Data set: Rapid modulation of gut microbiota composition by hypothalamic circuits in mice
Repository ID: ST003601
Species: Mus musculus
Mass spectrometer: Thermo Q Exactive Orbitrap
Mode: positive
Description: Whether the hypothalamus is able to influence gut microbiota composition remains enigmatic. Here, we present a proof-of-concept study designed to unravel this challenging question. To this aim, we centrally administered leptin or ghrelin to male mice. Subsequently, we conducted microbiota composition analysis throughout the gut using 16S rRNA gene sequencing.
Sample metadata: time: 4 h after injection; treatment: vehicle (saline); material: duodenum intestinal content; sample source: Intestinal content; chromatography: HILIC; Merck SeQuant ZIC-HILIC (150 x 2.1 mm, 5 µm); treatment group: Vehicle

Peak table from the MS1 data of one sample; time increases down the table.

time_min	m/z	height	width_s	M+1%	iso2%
16.73	199.1317	8.7e4	13	-	-
16.73	159.1128	6.9e4	183	-	-
16.79	84.0574	5.1e5	627	-	-
16.79	317.2181	3.1e5	13	-	-
16.79	96.0444	3.0e5	160	-	-
16.79	111.0443	1.8e5	84	-	-
16.79	285.6656	1.5e5	16	-	-
16.79	130.1226	1.4e5	317	-	-
16.79	162.0583	1.1e5	22	-	-
16.79	592.3068	1.0e5	16	-	-
16.79	226.1437	6.8e4	116	-	-
16.79	538.5188	6.7e4	39	-	-
16.79	214.2529	5.4e4	29	-	-
16.79	182.0303	4.8e4	45	-	-
16.84	570.3244	1.5e6	16	27	-
16.84	214.6469	1.1e6	16	17	-
16.84	186.1237	1.4e5	19	-	-
16.84	374.3264	1.3e5	100	-	-
16.84	220.1178	1.1e5	109	-	-
16.84	110.0598	1.1e5	48	-	-
16.84	228.1957	1.0e5	119	-	-
16.84	172.1331	6.8e4	141	-	-
16.84	165.0546	5.2e4	35	-	-
16.84	139.9879	4.6e4	29	-	-
16.84	116.0898	4.3e4	19	-	-
16.89	242.6417	4.4e5	16	24	-
16.89	343.2084	2.3e5	19	-	-
16.89	373.2190	1.2e5	16	-	-
16.89	343.2333	1.1e5	13	-	-
16.89	400.3202	5.1e4	42	-	-
16.89	81.0253	4.9e4	58	-	-
16.94	357.2492	1.2e6	19	19	-
16.94	155.1269	7.8e5	13	-	-
16.94	276.1915	2.2e5	13	-	-
16.94	169.0950	1.8e5	19	-	-
16.94	272.1714	1.7e5	13	-	-
16.94	191.0766	1.7e5	13	-	-
16.94	342.1767	1.4e5	13	-	-
16.94	114.1276	8.7e4	39	-	-
16.94	267.1715	5.8e4	29	-	-
16.94	213.1232	4.8e4	22	-	-
16.94	390.2999	3.8e4	45	-	-
17.00	120.0945	8.6e4	32	-	-
17.00	315.2018	8.2e4	29	-	-
17.10	185.1284	1.6e6	19	17	-
17.10	369.2493	4.7e5	19	-	-
17.10	122.0633	3.6e4	29	-	-
17.16	246.1810	9.5e5	16	14	-
17.16	123.5943	3.8e5	13	-	-
17.16	83.0581	3.2e5	51	-	-
17.16	241.1293	2.4e5	13	-	-
17.16	205.1546	1.7e5	13	-	-
17.16	249.0956	9.8e4	29	-	-
17.16	183.9887	5.8e4	51	-	-
17.16	158.9639	4.8e4	13	-	-
17.16	432.2800	4.5e4	61	-	-
17.21	74.0601	1.7e6	48	-	-
17.21	122.0844	1.4e6	39	-	-
17.21	257.1241	1.1e6	13	-	-
17.21	133.0607	1.4e5	215	-	-
17.21	65.0193	9.9e4	447	-	-
17.21	142.0264	7.4e4	151	-	-
17.21	203.1026	6.6e4	80	-	-
17.21	189.0870	5.4e4	141	-	-
17.21	172.0966	4.9e4	32	-	-
17.27	260.1965	5.3e5	16	-	-
17.27	345.2128	1.1e5	19	-	-
17.27	90.0325	5.5e4	26	-	-
17.32	177.1022	1.7e6	13	-	-
17.32	268.1038	1.2e6	119	12	-
17.32	160.0756	1.1e6	13	-	-
17.32	520.5088	1.1e6	74	39	6
17.32	133.0970	1.0e6	16	-	-
17.32	372.3105	1.0e6	96	25	-
17.32	121.0648	1.0e6	58	8	-
17.32	112.0871	7.3e5	39	-	-
17.32	300.2893	6.8e5	13	18	-
17.32	138.0491	4.6e5	167	-	-
17.32	89.0709	4.5e5	42	-	-
17.32	153.0658	4.4e5	96	-	-
17.32	131.1179	4.2e5	32	-	-
17.32	149.0743	4.0e5	29	-	-
17.32	74.0713	4.0e5	19	-	-
17.32	318.2998	3.6e5	16	-	-
17.32	140.0817	3.0e5	202	-	-
17.32	98.0601	2.4e5	58	-	-
17.32	75.0554	2.4e5	55	-	-
17.32	120.0946	2.3e5	23	-	-
17.32	538.5193	2.3e5	26	-	-
17.32	611.5438	2.3e5	71	-	-
17.32	117.1024	1.8e5	58	-	-
17.32	355.2838	1.7e5	58	-	-
17.32	126.1024	1.7e5	16	-	-
17.32	205.0972	1.6e5	42	-	-
17.32	388.3053	1.5e5	55	-	-
17.32	157.0972	1.5e5	325	-	-
17.32	230.1860	1.4e5	77	-	-
17.32	169.0971	1.3e5	283	-	-
17.32	143.1179	1.3e5	61	-	-
17.32	130.1086	1.3e5	26	-	-
17.32	475.2871	1.2e5	13	-	-
17.32	353.2681	1.2e5	39	-	-
17.32	87.0441	1.1e5	39	-	-
17.32	228.1220	1.1e5	35	-	-
17.32	123.0917	1.1e5	64	-	-
17.32	226.1548	1.0e5	32	-	-
17.32	125.1074	1.0e5	523	-	-
17.32	138.1025	9.8e4	77	-	-
17.32	506.4929	9.4e4	64	-	-
17.32	192.1083	8.8e4	45	-	-
17.32	148.0869	8.7e4	122	-	-
17.32	152.1071	8.6e4	100	-	-
17.32	124.0428	8.6e4	55	-	-
17.32	203.1503	8.4e4	39	-	-
17.32	263.2366	7.9e4	26	-	-
17.32	134.0712	7.4e4	225	-	-
17.32	156.0655	7.3e4	48	-	-
17.32	331.2833	7.2e4	202	-	-
17.32	185.0921	7.1e4	116	-	-
17.32	181.0971	7.0e4	90	-	-
17.32	370.2947	7.0e4	83	-	-
17.32	103.0543	6.9e4	35	-	-
17.32	212.1028	6.6e4	52	-	-
17.32	200.1393	6.5e4	186	-	-
17.32	209.1285	6.3e4	52	-	-
17.32	119.0828	6.2e4	35	-	-
17.32	89.1073	5.8e4	19	-	-
17.32	154.0497	5.6e4	35	-	-
17.32	128.0454	5.5e4	26	-	-
17.32	149.1075	5.5e4	22	-	-
17.37	114.0704	1.7e6	42	10	8
17.37	114.0696	1.4e6	39	11	10
17.37	72.0809	1.3e6	29	-	-
17.37	148.0426	7.0e5	93	-	-
17.37	115.0865	5.8e5	193	-	-
17.37	126.0550	3.7e5	186	-	-
17.37	128.0705	3.3e5	190	-	-
17.37	146.0923	2.4e5	71	-	-
17.37	142.1227	2.2e5	174	-	-
17.37	317.1928	2.0e5	13	-	-
17.37	636.5557	2.0e5	113	41	-
17.37	396.3105	1.8e5	45	-	-
17.37	132.1074	1.8e5	39	-	-
17.37	90.0580	1.7e5	29	-	-
17.37	123.0996	1.6e5	55	-	-
17.37	118.0906	1.0e5	42	-	-
17.37	127.0614	9.2e4	68	-	-
17.37	75.0571	8.9e4	64	-	-
17.37	170.0811	7.9e4	103	-	-
17.37	173.1285	7.6e4	48	-	-
17.37	166.0724	6.6e4	106	-	-
17.37	87.0999	6.3e4	23	-	-
17.37	150.0914	5.9e4	338	-	-
17.37	87.0553	5.5e4	106	-	-
17.37	165.0547	5.3e4	32	-	-
17.37	99.0424	4.8e4	35	-	-
17.37	219.1337	4.3e4	71	-	-
17.43	140.0705	1.4e5	154	-	-
17.43	174.1237	1.3e5	80	-	-
17.43	75.0635	7.1e4	71	-	-
17.43	326.3049	6.7e4	312	-	-
17.43	228.1705	6.4e4	103	-	-
17.43	183.0845	5.0e4	132	-	-
17.43	68.0496	4.5e4	22	-	-
17.48	136.0482	1.5e6	186	7	7
17.48	634.5403	5.9e5	112	43	-
17.48	610.5403	4.1e5	109	-	-
17.48	638.5718	3.0e5	74	-	-
17.48	428.7843	2.1e5	13	-	-
17.48	135.0915	1.8e5	51	-	-
17.48	152.0819	1.7e5	285	-	-
17.48	152.0220	1.4e5	189	-	-
17.48	214.2529	1.1e5	55	-	-
17.48	165.1022	9.9e4	148	-	-
17.48	420.3104	8.7e4	145	-	-
17.48	114.0783	7.3e4	80	-	-
17.48	114.0825	7.2e4	148	-	-
17.48	137.1072	6.8e4	154	-	-
17.48	90.0942	6.4e4	74	-	-
17.48	244.2018	6.2e4	58	-	-
17.48	150.1278	5.6e4	48	-	-
17.48	149.0710	5.4e4	16	-	-
17.48	283.2821	5.1e4	183	-	-
17.48	369.2627	5.0e4	64	-	-
17.48	91.0884	3.9e4	26	-	-
17.53	182.9851	1.5e6	428	-	-
17.53	79.9898	9.2e5	482	-	-
17.53	197.0008	4.7e5	543	-	-
17.53	114.0340	4.1e5	32	-	-
17.53	128.0818	3.0e5	251	-	-
17.53	121.0761	2.9e5	67	-	-
17.53	188.1393	2.4e5	112	-	-
17.53	662.5718	2.1e5	74	-	-
17.53	204.0867	1.6e5	58	-	-
17.53	127.0325	1.6e5	109	-	-
17.53	202.1549	1.5e5	77	-	-
17.53	658.5401	1.1e5	42	-	-
17.53	138.9953	1.1e5	39	-	-
17.53	307.2822	9.5e4	157	-	-
17.53	180.9897	9.1e4	157	-	-
17.53	242.1497	8.9e4	113	-	-
17.53	100.0505	7.8e4	135	-	-
17.53	228.1342	7.7e4	276	-	-
17.53	154.9901	7.6e4	373	-	-
17.53	200.1029	7.5e4	231	-	-
17.53	171.1128	7.4e4	148	-	-
17.53	85.0761	7.3e4	167	-	-
17.53	159.1240	6.7e4	77	-	-
17.53	426.3209	6.6e4	151	-	-
17.53	279.1371	6.5e4	48	-	-
17.53	142.0974	6.1e4	58	-	-
17.53	105.1104	5.9e4	45	-	-
17.53	81.0253	4.9e4	61	-	-
17.53	113.1074	4.8e4	39	-	-
17.59	284.1350	5.3e5	13	-	-
17.59	190.1074	5.9e4	58	-	-
17.59	406.2946	5.5e4	100	-	-
17.64	288.2279	7.9e5	16	17	-
17.64	144.6177	3.1e5	16	-	-
17.64	83.0402	1.5e5	83	-	-
17.64	660.5537	4.1e4	23	-	-
17.69	213.0981	1.1e6	16	-	-
17.69	270.1194	3.2e5	16	-	-
17.69	213.6391	1.8e5	13	-	-
17.69	260.1715	1.7e5	13	-	-
17.69	103.0865	1.5e5	196	-	-
17.69	235.0800	1.4e5	19	-	-
17.69	284.1714	1.4e5	55	-	-
17.69	114.0764	1.3e5	51	-	-
17.69	110.0599	1.1e5	29	-	-
17.69	308.2944	9.0e4	183	-	-
17.69	137.0709	8.8e4	190	-	-
17.69	372.2893	5.3e4	42	-	-
17.69	80.0369	5.2e4	93	-	-
17.69	147.0917	5.0e4	32	-	-
17.69	194.0482	4.7e4	48	-	-
17.69	348.0699	4.7e4	87	-	-
17.75	123.0553	1.3e6	51	-	-
17.75	289.1867	2.4e5	13	-	-
17.75	142.0612	1.2e5	106	-	-
17.75	214.1185	5.8e4	209	-	-
17.80	243.1085	5.1e5	23	-	-
17.80	265.0906	1.1e5	19	-	-
17.80	115.0502	6.5e4	206	-	-
17.80	82.9449	4.6e4	42	-	-
17.86	331.1974	1.3e5	16	-	-
17.86	235.1187	3.8e4	35	-	-
17.91	246.1559	8.7e5	13	-	-
17.96	513.3092	1.4e5	16	-	-
17.96	256.1752	5.1e4	51	-	-
17.96	84.0663	4.9e4	19	-	-
17.96	119.0817	3.3e4	26	-	-
17.96	116.0898	3.0e4	19	-	-
18.02	151.6255	1.0e6	16	18	-
18.02	152.0705	1.6e5	523	-	-
18.02	319.1972	1.6e5	16	-	-
18.02	84.0444	1.2e5	170	-	-
18.02	663.5746	9.1e4	138	-	-
18.02	345.0777	9.0e4	42	-	-
18.02	90.0579	8.1e4	39	-	-
18.02	99.0553	7.2e4	257	-	-
18.02	377.2988	6.8e4	119	-	-
18.02	157.1335	4.5e4	26	-	-
18.02	632.5233	4.3e4	26	-	-
18.02	441.3396	4.2e4	19	-	-
18.02	92.0368	3.9e4	55	-	-
18.02	192.1083	3.9e4	29	-	-
18.02	432.2801	3.7e4	38	-	-
18.02	198.1236	3.4e4	61	-	-
18.02	182.1540	3.2e4	26	-	-
18.07	104.0706	1.3e6	64	-	-
18.07	74.0601	1.3e6	74	-	-
18.07	276.1663	8.0e5	16	-	-
18.07	114.0911	1.7e5	84	-	-
18.07	75.0998	1.3e5	511	-	-
18.07	400.2955	9.9e4	125	-	-
18.07	333.1876	8.5e4	23	-	-
18.07	86.0236	3.7e4	51	-	-
18.12	349.2079	5.4e5	13	-	-
18.12	170.1651	3.9e5	16	-	-
18.12	232.1402	3.0e5	13	-	-
18.12	353.2989	4.0e4	22	-	-
18.18	189.1346	1.2e6	13	7	-
18.18	305.1816	1.2e5	13	-	-
18.18	199.1431	6.1e4	16	-	-
18.18	220.1179	3.5e4	22	-	-
18.23	114.0997	2.4e5	35	-	-
18.23	110.0600	1.1e5	45	-	-
18.23	172.1080	7.6e4	196	-	-
18.23	245.1606	5.1e4	16	-	-
18.23	72.0445	4.8e4	157	-	-
18.23	172.1525	4.1e4	67	-	-
18.28	218.1498	1.1e6	13	-	-
18.28	114.0628	5.8e5	77	-	-
18.28	60.0811	4.8e5	235	-	-
18.28	306.2788	3.7e5	318	-	-
18.28	114.0343	2.2e5	29	-	-
18.28	240.1316	1.7e5	13	-	-
18.28	126.0661	1.6e5	321	-	-
18.28	119.0162	5.0e4	202	-	-
18.28	170.1175	5.0e4	441	-	-
18.28	322.2738	4.0e4	29	-	-
18.28	163.0866	3.4e4	29	-	-
18.34	289.1617	1.8e5	16	-	-
18.34	167.0813	8.5e4	292	-	-
18.34	169.1335	4.6e4	71	-	-
18.34	114.0528	4.0e4	39	-	-
18.34	183.0878	3.9e4	19	-	-
18.39	83.0531	3.5e4	29	-	-
18.44	248.1602	1.2e6	13	-	-
18.44	270.1422	2.1e5	13	-	-
18.44	146.1652	1.5e5	206	-	-
18.44	363.1981	7.4e4	19	-	-
18.50	161.1284	5.4e5	16	-	-
18.50	204.1342	3.7e5	16	-	-
18.50	139.0978	1.5e5	23	-	-
18.55	68.0496	3.3e4	26	-	-
18.55	103.9553	3.1e4	29	-	-
18.61	262.1507	8.7e5	13	-	-
18.66	158.0924	1.0e5	109	-	-
18.66	245.1607	4.6e4	35	-	-
18.66	151.0553	3.7e4	55	-	-
18.71	206.1518	3.2e5	23	-	-
18.71	261.1554	2.7e5	13	-	-
18.71	406.2947	4.6e4	19	-	-
18.71	146.0600	3.5e4	51	-	-
18.76	218.1497	3.5e5	16	-	-
18.76	275.1710	1.9e5	13	-	-
18.76	110.0596	1.1e5	22	-	-
18.76	142.9385	6.2e4	215	-	-
18.76	159.0277	5.2e4	244	-	-
18.76	183.1128	4.5e4	453	-	-
18.76	213.1233	4.1e4	55	-	-
18.76	393.2966	3.9e4	32	-	-
18.76	95.0635	3.6e4	39	-	-
18.76	660.5524	3.4e4	19	-	-
18.82	209.0920	1.1e5	594	-	-
18.82	175.1441	7.6e4	16	-	-
18.82	378.3112	3.2e4	42	-	-
18.87	214.1549	5.4e4	148	-	-
18.93	234.1446	8.6e5	13	-	-
18.93	122.0600	2.7e5	264	-	-
18.93	256.1265	1.7e5	13	-	-
18.93	83.0813	8.9e4	42	-	-
18.93	425.3368	7.7e4	87	-	-
18.93	184.1080	7.4e4	173	-	-
18.93	141.0481	7.2e4	167	-	-
18.93	140.1069	4.4e4	228	-	-
18.93	244.2017	4.4e4	42	-	-
18.98	150.0764	3.8e5	16	-	-
18.98	132.0960	1.7e5	16	-	-
18.98	130.1338	1.2e5	13	-	-
18.98	118.0661	1.1e5	157	-	-
18.98	298.2737	9.1e4	29	-	-
18.98	212.1029	7.7e4	174	-	-
18.98	166.1226	7.6e4	93	-	-
18.98	238.0991	6.0e4	151	-	-
18.98	267.1714	5.4e4	67	-	-
18.98	172.1331	5.3e4	321	-	-
18.98	119.0815	5.0e4	29	-	-
18.98	217.1546	5.0e4	177	-	-
18.98	188.1281	5.0e4	103	-	-
18.98	87.0553	4.8e4	241	-	-
18.98	256.2631	4.5e4	39	-	-
18.98	172.0966	4.4e4	26	-	-
18.98	228.1221	4.3e4	35	-	-
18.98	156.1131	4.2e4	96	-	-
18.98	304.2632	4.1e4	84	-	-
18.98	200.9964	3.9e4	39	-	-
18.98	124.1122	3.8e4	29	-	-
18.98	202.1437	3.6e4	16	-	-
18.98	168.0654	3.4e4	39	-	-
19.03	114.1000	1.3e5	42	-	-
19.09	72.0809	1.9e6	87	-	-
19.09	86.0964	1.5e6	16	-	-
19.09	74.0601	1.1e6	386	-	-
19.09	61.0399	1.1e6	19	-	-
19.09	94.0621	7.7e5	13	-	-
19.09	156.0720	4.8e5	26	-	-
19.09	90.0579	3.2e5	13	-	-
19.09	91.0520	2.8e5	13	-	-
19.09	138.1157	2.1e5	16	-	-
19.09	111.0442	1.5e5	29	-	-
19.09	79.0430	1.4e5	16	-	-
19.09	97.0396	8.5e4	806	-	-
19.09	87.0440	7.9e4	19	-	-
19.09	105.1103	4.9e4	55	-	-
19.09	786.5986	3.9e4	23	-	-
19.14	133.0317	1.7e5	29	-	-
19.14	90.0580	1.1e5	26	-	-
19.14	132.1074	1.1e5	26	-	-
19.14	168.1131	6.0e4	206	-	-
19.14	231.1702	4.8e4	71	-	-
19.14	226.1549	4.4e4	135	-	-
19.19	142.9480	1.3e5	190	-	-
19.19	109.0761	1.1e5	19	-	-
19.19	395.7156	9.4e4	19	-	-
19.19	137.0512	5.3e4	32	-	-
19.19	424.3055	3.5e4	42	-	-
19.19	185.1284	3.3e4	77	-	-
